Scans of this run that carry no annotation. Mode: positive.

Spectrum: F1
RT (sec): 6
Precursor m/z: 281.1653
    122.0283(4)
    149.0231(52)
    150.0262(75)
    151.0273(100)
    206.0871(12)
    207.0904(24)
    281.1636(34)
END

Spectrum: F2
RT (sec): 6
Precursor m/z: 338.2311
    59.0619(100)
    60.0658(17)
    60.0828(20)
    84.0772(3)
    149.0232(6)
    159.1180(4)
    214.9502(4)
    254.1848(9)
    255.1207(3)
    255.1456(4)
    256.9794(4)
    279.1570(9)
    280.0950(18)
    296.1460(6)
    296.1973(7)
    296.9678(10)
    321.1647(7)
END

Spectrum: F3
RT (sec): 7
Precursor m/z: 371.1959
    59.0620(100)
    73.0477(3)
    88.1078(10)
    111.0425(6)
    129.0534(9)
    166.9580(4)
    196.1424(3)
    207.0380(4)
    211.0961(3)
    241.1694(3)
    259.1920(14)
    267.0003(25)
    268.2608(4)
    268.9707(14)
    270.1482(4)
    354.1784(4)
    354.3284(28)
    355.0708(34)
    371.1961(94)
END

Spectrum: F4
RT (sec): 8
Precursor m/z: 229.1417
    59.0610(21)
    84.0809(4)
    117.0718(9)
    123.0807(5)
    127.0791(24)
    127.0891(66)
    128.0659(33)
    129.0623(14)
    145.0946(20)
    169.0912(43)
    170.0479(16)
    187.1134(11)
    187.1438(100)
    188.0287(6)
    199.1087(18)
    211.1248(39)
    211.1463(30)
    212.1391(6)
END

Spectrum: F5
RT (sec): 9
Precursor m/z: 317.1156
    88.1090(6)
    98.9753(15)
    196.8775(3)
    197.0498(3)
    198.9236(5)
    216.9435(5)
    238.9258(5)
    256.9646(100)
    257.0699(7)
    282.2523(13)
    300.2152(11)
    317.1121(97)
END

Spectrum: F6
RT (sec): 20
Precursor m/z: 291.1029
    116.0123(15)
    142.0637(10)
    144.0065(8)
    162.0166(15)
    170.0579(4)
    188.0679(7)
    245.0881(100)
END

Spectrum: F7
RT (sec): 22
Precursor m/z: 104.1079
    58.0664(49)
    59.0726(6)
    60.0818(68)
    104.1049(100)
END

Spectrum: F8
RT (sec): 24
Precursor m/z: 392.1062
    112.8947(20)
    114.8930(8)
    136.9378(6)
    151.9506(7)
    165.9653(26)
    166.9483(14)
    176.0067(4)
    181.9621(7)
    193.9882(13)
    195.9756(100)
    197.9760(4)
    201.9318(4)
    222.9893(5)
    227.9625(6)
    241.9950(4)
    245.9543(8)
    257.9883(6)
    263.9262(4)
    263.9470(4)
    280.0878(8)
    291.9785(5)
    292.8784(11)
    293.8805(24)
    293.9562(44)
    294.8743(7)
    309.8981(10)
    309.9200(7)
    331.9265(4)
END

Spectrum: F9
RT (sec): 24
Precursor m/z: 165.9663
    77.0373(9)
    91.0514(3)
    93.0680(3)
    103.0512(24)
    120.0776(100)
END

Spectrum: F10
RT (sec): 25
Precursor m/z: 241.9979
    112.8948(1)
    114.8926(2)
    160.0335(25)
    161.1366(1)
    165.9652(2)
    165.9849(1)
    181.9902(1)
    183.0058(3)
    224.0914(1)
    225.1065(1)
    241.9975(100)
END

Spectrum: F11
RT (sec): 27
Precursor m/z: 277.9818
    135.9798(4)
    149.0233(3)
    149.9927(7)
    151.9529(8)
    158.0097(4)
    165.9645(13)
    174.0073(6)
    180.0033(63)
    195.9767(100)
    201.9340(4)
    218.0401(4)
    234.0576(3)
    277.9807(41)
END

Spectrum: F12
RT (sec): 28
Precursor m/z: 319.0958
    94.9330(1)
    122.9253(1)
    136.9404(11)
    138.9385(16)
    146.1147(1)
    165.9649(1)
    168.9474(1)
    181.9648(1)
    191.9835(1)
    207.0104(1)
    207.0491(1)
    208.0174(1)
    218.9432(6)
    220.9043(1)
    220.9421(11)
    229.9766(2)
    236.9172(5)
    237.0577(1)
    237.0904(1)
    274.9115(1)
    302.0908(1)
    319.0994(100)
END

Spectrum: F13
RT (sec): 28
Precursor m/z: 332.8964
    136.9400(100)
    168.9483(8)
    180.0019(4)
    214.0103(3)
    234.9169(99)
    332.8948(42)
END

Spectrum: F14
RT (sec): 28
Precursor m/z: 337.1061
    59.0626(2)
    136.9389(2)
    138.9371(2)
    180.0064(2)
    195.9715(1)
    195.9806(2)
    207.9974(1)
    210.0532(1)
    222.0129(1)
    223.0739(1)
    226.0242(1)
    236.9094(1)
    238.9077(1)
    239.1048(1)
    239.1241(1)
    247.9500(1)
    255.0008(1)
    255.0192(2)
    255.0594(1)
    255.0984(1)
    255.1137(1)
    255.1301(1)
    261.9250(1)
    277.0956(1)
    277.2002(1)
    293.0304(1)
    320.1531(1)
    337.1044(100)
END

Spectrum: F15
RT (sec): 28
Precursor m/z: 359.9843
    104.1070(15)
    145.0495(6)
    149.9951(7)
    163.0751(18)
    165.9637(12)
    165.9817(7)
    166.9521(7)
    180.0044(39)
    191.9817(7)
    195.9770(100)
    207.0103(5)
    207.0489(5)
    214.0032(9)
    223.0164(8)
    231.9951(7)
    239.9453(6)
    245.1880(8)
    247.9507(9)
    261.9280(68)
    262.1104(6)
    277.9432(7)
    277.9770(8)
    278.0802(6)
    278.0963(7)
    301.1364(9)
    342.1905(8)
    343.1389(9)
    343.1576(14)
END

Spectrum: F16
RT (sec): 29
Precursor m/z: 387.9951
    105.0703(100)
    106.0737(51)
    121.0643(17)
    122.0646(7)
    129.0506(8)
    136.9406(8)
    191.9838(66)
    208.0129(55)
    210.1863(9)
    223.0222(8)
    259.1852(13)
    266.9948(17)
    285.2260(10)
    287.9463(9)
    289.9600(23)
    305.9471(8)
    305.9779(7)
    306.0897(32)
    306.1558(6)
    327.9505(8)
    328.0298(9)
    335.2109(7)
    355.0746(12)
    370.1691(7)
    371.1057(9)
    371.2230(7)
    371.3239(8)
    387.9956(84)
END

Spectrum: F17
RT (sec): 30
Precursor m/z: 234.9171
    136.9390(100)
    179.1084(4)
    234.9158(26)
END

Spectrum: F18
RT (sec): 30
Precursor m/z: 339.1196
    59.0656(3)
    84.0828(3)
    98.9751(2)
    104.9902(3)
    112.8959(4)
    136.9384(2)
    147.0635(3)
    158.9938(6)
    166.9495(5)
    192.0288(4)
    204.1722(2)
    209.0556(6)
    219.0158(4)
    222.1836(11)
    240.1938(5)
    248.9364(3)
    256.1316(3)
    257.0862(6)
    257.1466(5)
    257.2292(5)
    278.9573(25)
    279.0265(3)
    279.0342(3)
    303.2307(2)
    303.2939(6)
    321.1937(3)
    322.1759(4)
    339.1239(100)
END

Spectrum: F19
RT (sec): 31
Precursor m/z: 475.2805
    72.0817(27)
    88.1122(2)
    89.1080(51)
    475.2793(100)
END

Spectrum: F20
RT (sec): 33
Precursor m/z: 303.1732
    69.0716(1)
    116.0173(2)
    116.0534(3)
    130.0516(2)
    136.9400(2)
    138.9394(4)
    142.1584(6)
    144.0119(2)
    154.1575(2)
    157.1035(2)
    162.0231(2)
    183.1214(2)
    200.1472(39)
    220.9401(2)
    258.9389(1)
    286.1487(14)
    303.1732(100)
END

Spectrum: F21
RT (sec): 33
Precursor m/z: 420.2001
    91.0543(3)
    119.0494(61)
    129.0537(5)
    137.0567(4)
    147.0665(5)
    265.1064(36)
    267.1178(5)
    283.1170(100)
    322.0667(3)
    385.1633(12)
    402.1635(4)
    403.1762(63)
    420.2049(38)
END

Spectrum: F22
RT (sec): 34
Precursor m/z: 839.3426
    425.1363(37)
    453.1672(100)
    839.3410(14)
END

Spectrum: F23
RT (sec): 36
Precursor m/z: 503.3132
    72.0824(40)
    88.1128(10)
    89.1082(72)
    503.3113(100)
END

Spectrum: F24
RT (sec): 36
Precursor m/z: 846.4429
    119.0855(10)
    281.1379(6)
    415.2112(100)
    432.2380(52)
    846.4424(26)
END

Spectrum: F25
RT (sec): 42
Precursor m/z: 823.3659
    409.1700(13)
    437.1931(100)
    453.1664(10)
END

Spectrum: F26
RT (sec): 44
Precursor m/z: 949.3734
    437.1931(3)
    453.1671(100)
    475.1507(19)
    535.1695(34)
    889.3591(44)
    949.3760(31)
END

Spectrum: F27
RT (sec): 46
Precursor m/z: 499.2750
    59.0632(2)
    84.9116(3)
    85.0776(12)
    89.0621(3)
    119.0865(7)
    133.0853(3)
    135.0823(5)
    140.0542(2)
    157.0151(4)
    177.1083(2)
    195.0877(2)
    220.9422(3)
    231.0507(13)
    283.1774(10)
    284.1805(7)
    310.2436(6)
    364.1271(2)
    365.1310(17)
    369.1615(2)
    399.1818(3)
    415.2117(19)
    416.2179(3)
    439.1831(5)
    439.2041(7)
    464.3660(6)
    481.2937(3)
    482.3713(7)
    499.2736(100)
END

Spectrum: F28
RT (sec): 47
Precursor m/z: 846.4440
    119.0857(9)
    281.1382(6)
    415.2114(100)
    432.2383(32)
    846.4432(18)
END

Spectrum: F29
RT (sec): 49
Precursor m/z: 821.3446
    407.1373(16)
    437.1935(5)
    453.1664(100)
    821.3387(22)
END

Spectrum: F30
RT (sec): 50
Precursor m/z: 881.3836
    453.1689(21)
    467.1818(100)
    881.3864(22)
END

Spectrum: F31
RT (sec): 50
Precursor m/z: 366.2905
    88.1130(26)
    91.0563(3)
    151.0944(1)
    238.2527(8)
    274.2239(2)
    279.0909(1)
    330.3156(27)
    331.2579(2)
    348.2894(2)
    349.2792(4)
    366.2920(100)
END

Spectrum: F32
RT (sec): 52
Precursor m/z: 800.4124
    119.0855(10)
    281.1390(7)
    313.1192(13)
    369.1816(53)
    386.2081(27)
    415.2127(100)
    432.2403(24)
    437.1959(3)
    453.1637(7)
    454.1751(3)
    783.3763(3)
    800.4100(48)
END

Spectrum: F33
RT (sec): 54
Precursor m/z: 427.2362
    59.0629(21)
    119.0846(1)
    283.1773(1)
    284.1857(1)
    298.0519(1)
    344.9868(1)
    410.3146(3)
    427.2345(100)
END

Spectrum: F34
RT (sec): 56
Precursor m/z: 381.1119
    102.1280(5)
    103.1304(1)
    133.0640(1)
    171.0702(1)
    179.0531(1)
    189.0310(1)
    239.1324(2)
    280.1630(1)
    299.1484(1)
    299.1656(3)
    321.0276(1)
    321.1447(2)
    363.2312(1)
    381.1115(100)
END

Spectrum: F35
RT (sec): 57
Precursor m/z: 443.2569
    59.0623(20)
    119.0849(13)
    120.0891(1)
    133.0677(1)
    135.0740(1)
    147.1183(1)
    264.1336(1)
    278.9594(1)
    291.1225(2)
    301.1439(2)
    309.1389(1)
    322.9854(1)
    360.9597(1)
    383.2149(1)
    398.1862(1)
    398.2234(2)
    425.3711(1)
    443.2523(100)
END

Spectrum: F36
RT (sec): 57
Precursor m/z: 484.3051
    88.0792(2)
    88.1128(31)
    89.0607(1)
    133.0876(3)
    177.1124(1)
    283.1832(3)
    327.2022(5)
    355.0797(1)
    391.3029(1)
    466.3495(1)
    467.2384(1)
    467.3524(14)
    484.3062(100)
END

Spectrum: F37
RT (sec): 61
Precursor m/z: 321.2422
    149.0250(1)
    178.0939(1)
    200.9819(2)
    239.1281(2)
    261.1190(2)
    275.0139(1)
    275.1958(1)
    279.1924(1)
    303.1903(1)
    303.2285(1)
    303.2473(1)
    321.2419(100)
END

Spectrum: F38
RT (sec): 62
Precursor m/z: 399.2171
    83.0487(7)
    97.0287(4)
    119.0849(40)
    133.0663(5)
    135.0785(6)
    136.0605(14)
    145.1088(4)
    175.0141(6)
    175.0555(4)
    203.1009(5)
    227.0425(6)
    243.0825(3)
    250.0925(43)
    256.9637(4)
    278.9684(6)
    279.1176(6)
    283.1153(7)
    287.0688(17)
    298.0963(15)
    299.1716(6)
    301.1368(6)
    317.1147(70)
    321.2180(4)
    338.9715(7)
    339.2213(7)
    343.1291(100)
    363.3233(5)
    381.3213(8)
END

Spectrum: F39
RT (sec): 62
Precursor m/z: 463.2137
    59.0625(10)
    88.1164(1)
    147.0664(1)
    184.0760(4)
    298.9914(1)
    301.1400(4)
    341.0239(3)
    342.0099(4)
    342.0292(4)
    342.0477(2)
    380.1726(2)
    380.9477(2)
    381.1106(10)
    381.2081(4)
    386.1845(3)
    422.1727(2)
    428.2379(5)
    428.3153(1)
    430.0756(5)
    430.1020(1)
    445.3445(2)
    446.0999(2)
    446.1232(18)
    454.8350(2)
    463.2156(100)
END

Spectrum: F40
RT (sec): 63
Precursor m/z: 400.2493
    88.0811(3)
    88.1121(100)
    119.0823(6)
    120.0866(5)
    133.0662(6)
    233.1155(4)
    237.1548(3)
    250.0912(4)
    299.0936(3)
    308.1945(4)
    318.1211(8)
    337.1856(6)
    364.2837(11)
    365.2719(3)
    382.3086(3)
    383.1842(3)
    400.2494(99)
END

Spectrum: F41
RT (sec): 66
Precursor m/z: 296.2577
    121.0266(3)
    149.0225(100)
    205.0845(18)
    279.1594(28)
    296.2585(8)
END

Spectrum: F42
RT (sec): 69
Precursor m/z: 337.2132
    59.0625(61)
    133.0632(6)
    144.0917(2)
    159.1208(2)
    187.1139(5)
    236.1435(2)
    319.2060(3)
    337.2132(100)
END

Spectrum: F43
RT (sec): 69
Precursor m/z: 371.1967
    59.0628(53)
    73.0490(2)
    129.0533(3)
    151.1109(2)
    157.1016(6)
    185.1320(6)
    185.1451(3)
    203.1440(2)
    208.1737(2)
    221.1421(2)
    242.2116(2)
    267.0010(14)
    267.0141(2)
    268.2589(7)
    289.1418(3)
    289.1620(5)
    311.2162(2)
    336.2841(3)
    336.2928(2)
    336.3119(4)
    352.3048(3)
    353.2131(7)
    353.2797(3)
    353.3282(20)
    354.2759(2)
    355.0547(2)
    355.0712(8)
    371.1987(100)
END

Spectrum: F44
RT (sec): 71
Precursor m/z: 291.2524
    57.0718(5)
    71.0878(9)
    85.1022(8)
    89.0601(23)
    105.0714(3)
    133.0622(5)
    133.0816(21)
    142.0725(7)
    149.0138(6)
    151.0945(68)
    152.0877(5)
    176.1171(3)
    207.0606(6)
    229.1710(5)
    238.0112(17)
    243.2477(5)
    245.0914(11)
    245.1092(3)
    256.1837(7)
    273.1879(3)
    273.2221(14)
    274.0297(5)
    274.1811(11)
    274.2072(9)
    291.2481(100)
END

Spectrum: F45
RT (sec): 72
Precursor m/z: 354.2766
    59.0626(5)
    74.0977(5)
    88.1135(52)
    89.0576(2)
    103.0777(4)
    119.0857(4)
    127.0815(4)
    134.0897(3)
    149.0224(7)
    175.1369(6)
    178.1204(3)
    179.1513(4)
    196.1273(3)
    196.1330(9)
    197.1331(10)
    223.1715(5)
    253.1523(19)
    271.9359(6)
    283.2400(3)
    293.9454(3)
    293.9865(10)
    294.0277(6)
    296.1550(6)
    319.2314(9)
    319.2696(3)
    336.2918(15)
    337.2889(70)
    354.2773(100)
END

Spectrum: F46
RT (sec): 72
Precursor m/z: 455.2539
    59.0628(46)
    88.1163(1)
    438.3650(4)
    455.2533(100)
END

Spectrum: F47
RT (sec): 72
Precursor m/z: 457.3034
    59.0618(19)
    60.0615(1)
    60.0697(1)
    60.0805(1)
    88.1107(6)
    119.0826(3)
    133.0978(3)
    135.0804(5)
    156.1377(3)
    159.1183(1)
    161.1326(12)
    199.0736(2)
    306.1902(2)
    311.1110(2)
    337.1950(1)
    337.2165(1)
    396.9557(1)
    397.0479(2)
    397.2122(2)
    397.2566(1)
    399.2547(9)
    413.2662(2)
    422.3240(1)
    423.2207(3)
    439.3457(2)
    439.3679(1)
    440.2826(1)
    457.3037(100)
END

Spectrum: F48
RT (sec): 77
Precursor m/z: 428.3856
    59.0623(22)
    88.1130(4)
    133.0622(3)
    173.0852(1)
    240.2234(1)
    249.1046(2)
    264.2759(3)
    270.2130(1)
    356.3352(2)
    383.2746(1)
    392.3034(3)
    392.3271(1)
    393.2936(1)
    393.3294(1)
    411.1755(5)
    411.2299(1)
    428.3823(100)
END

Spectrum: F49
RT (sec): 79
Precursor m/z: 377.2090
    59.0611(2)
    85.1005(2)
    98.9804(4)
    99.0930(3)
    184.0701(12)
    223.0868(1)
    236.1662(4)
    256.9656(42)
    261.0377(7)
    261.0582(3)
    274.9668(2)
    276.1910(3)
    317.0084(2)
    317.0260(4)
    336.0118(3)
    342.2916(2)
    360.2706(8)
    377.2101(100)
END

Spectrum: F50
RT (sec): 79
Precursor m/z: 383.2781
    59.0622(3)
    81.0708(6)
    121.0994(4)
    133.0635(9)
    249.1120(9)
    271.1518(4)
    301.1412(100)
    325.2255(28)
    348.2900(9)
    365.3136(9)
    366.3307(7)
END

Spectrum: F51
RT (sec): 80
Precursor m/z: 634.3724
    88.1122(10)
    89.0610(4)
    133.0851(11)
    177.1120(8)
    221.1361(4)
    247.2058(11)
    273.2151(3)
    291.2318(19)
    309.1823(3)
    335.2583(6)
    423.3184(3)
    491.2882(11)
    493.3504(3)
    573.4079(3)
    576.4985(3)
    617.4258(100)
    634.3730(96)
END

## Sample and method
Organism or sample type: Homo sapiens
Genotype: TM6SF2 knockdown (shRNA)
Medium: delipidated serum DMEM
Strain: HuH-7_Lok
Dose: 200 µM oleate for 24 h
Material: HuH-7_Lok liver cell line cells
Treatment: BSA-oleate
Data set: Metabolomics Workbench ST000679 - GNPS - Functional genomics study on Non Alcoholic fatty liver disease (NAFLD) - part II
Accession: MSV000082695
